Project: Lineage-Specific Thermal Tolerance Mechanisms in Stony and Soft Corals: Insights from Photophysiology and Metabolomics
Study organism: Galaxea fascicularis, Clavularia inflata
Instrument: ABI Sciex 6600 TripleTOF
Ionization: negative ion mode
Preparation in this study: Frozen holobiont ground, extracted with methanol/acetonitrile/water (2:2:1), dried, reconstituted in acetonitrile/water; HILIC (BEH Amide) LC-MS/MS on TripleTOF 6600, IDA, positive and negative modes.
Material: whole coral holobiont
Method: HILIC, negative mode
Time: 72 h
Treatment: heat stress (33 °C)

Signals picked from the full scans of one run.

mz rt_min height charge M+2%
529.291 1.50 3.0e3 - -
794.524 1.50 2.6e3 - -
954.572 1.50 2.5e3 - -
255.985 1.50 2.1e3 - -
764.533 1.50 2.0e3 - -
253.988 1.51 6.1e3 - -
341.202 1.51 1.9e3 - -
267.144 1.52 7.3e3 - -
250.143 1.52 6.9e3 - -
277.215 1.52 2.3e3 - -
147.011 1.52 2.1e3 - -
516.319 1.52 2.0e3 - -
222.071 1.52 1.7e3 - -
491.318 1.53 2.0e4 - -
573.315 1.53 2.0e4 - -
551.337 1.53 1.6e4 1 -
550.275 1.53 1.4e4 - -
203.055 1.53 1.1e4 - -
527.289 1.53 1.1e4 1 29
576.293 1.53 9.7e3 - -
554.308 1.53 8.8e3 - -
552.295 1.53 6.0e3 - -
1019.571 1.53 2.9e3 - -
595.329 1.53 2.6e3 - -
245.012 1.53 2.3e3 - -
417.282 1.53 2.0e3 - -
531.265 1.53 2.0e3 - -
103.003 1.55 9.3e3 - -
283.065 1.55 7.0e3 - -
553.292 1.55 4.8e3 - -
75.009 1.55 2.5e3 - -
343.155 1.55 2.2e3 - -
1023.580 1.55 2.0e3 - -
267.121 1.55 1.9e3 - -
804.596 1.55 1.6e3 - -
487.286 1.56 2.4e4 1 -
615.295 1.56 2.3e4 1 16
275.200 1.56 2.3e4 1 -
489.301 1.56 1.3e4 - -
387.248 1.56 1.0e4 1 -
593.291 1.56 5.1e3 - -
533.270 1.56 4.9e3 - -
793.519 1.56 4.4e3 - -
655.327 1.56 4.3e3 - -
335.071 1.56 4.0e3 - -
481.253 1.56 2.8e3 - -
274.055 1.56 2.6e3 - -
216.035 1.56 2.5e3 - -
468.254 1.56 2.3e3 - -
254.096 1.56 2.1e3 - -
382.264 1.56 1.6e3 - -
575.285 1.57 1.8e4 - -
935.568 1.57 1.6e4 1 -
549.320 1.57 7.8e3 - -
535.298 1.57 7.1e3 - -
419.253 1.57 6.8e3 1 40
558.289 1.57 6.2e3 1 -
526.275 1.57 5.4e3 - -
591.290 1.57 3.9e3 - -
969.517 1.57 3.6e3 - -
847.507 1.57 3.0e3 - -
923.534 1.57 2.6e3 - -
209.948 1.57 2.2e3 - -
997.548 1.57 2.1e3 - -
1061.555 1.57 2.0e3 - -
364.110 1.57 2.0e3 - -
181.086 1.57 1.9e3 - -
577.348 1.57 1.6e3 - -
209.118 1.57 1.6e3 - -
439.193 1.58 5.3e3 - -
251.200 1.58 3.0e3 - -
292.066 1.58 2.7e3 - -
350.121 1.58 1.9e3 - -
273.219 1.58 1.5e3 - -
452.187 1.59 1.7e3 - -
523.304 1.60 7.8e3 - -
521.248 1.60 5.7e3 - -
499.264 1.60 4.5e3 - -
308.052 1.60 3.6e3 - -
430.204 1.60 3.2e3 - -
294.136 1.60 1.8e3 - -
241.216 1.60 1.6e3 - -
162.048 1.61 1.1e4 - -
125.024 1.61 9.5e3 - -
146.965 1.61 5.1e3 - -
737.408 1.61 2.2e3 - -
589.283 1.61 1.9e3 - -
485.271 1.62 1.5e4 1 -
463.289 1.62 1.4e4 - -
903.544 1.62 3.4e3 1 -
484.270 1.62 1.9e3 - -
159.029 1.62 1.7e3 - -
215.031 1.63 2.5e4 - -
243.017 1.63 1.1e4 - -
871.628 1.63 7.5e3 - -
857.598 1.63 7.0e3 - -
295.153 1.63 5.0e3 - -
699.355 1.63 4.6e3 - -
405.187 1.63 2.5e3 - -
296.080 1.63 2.1e3 - -
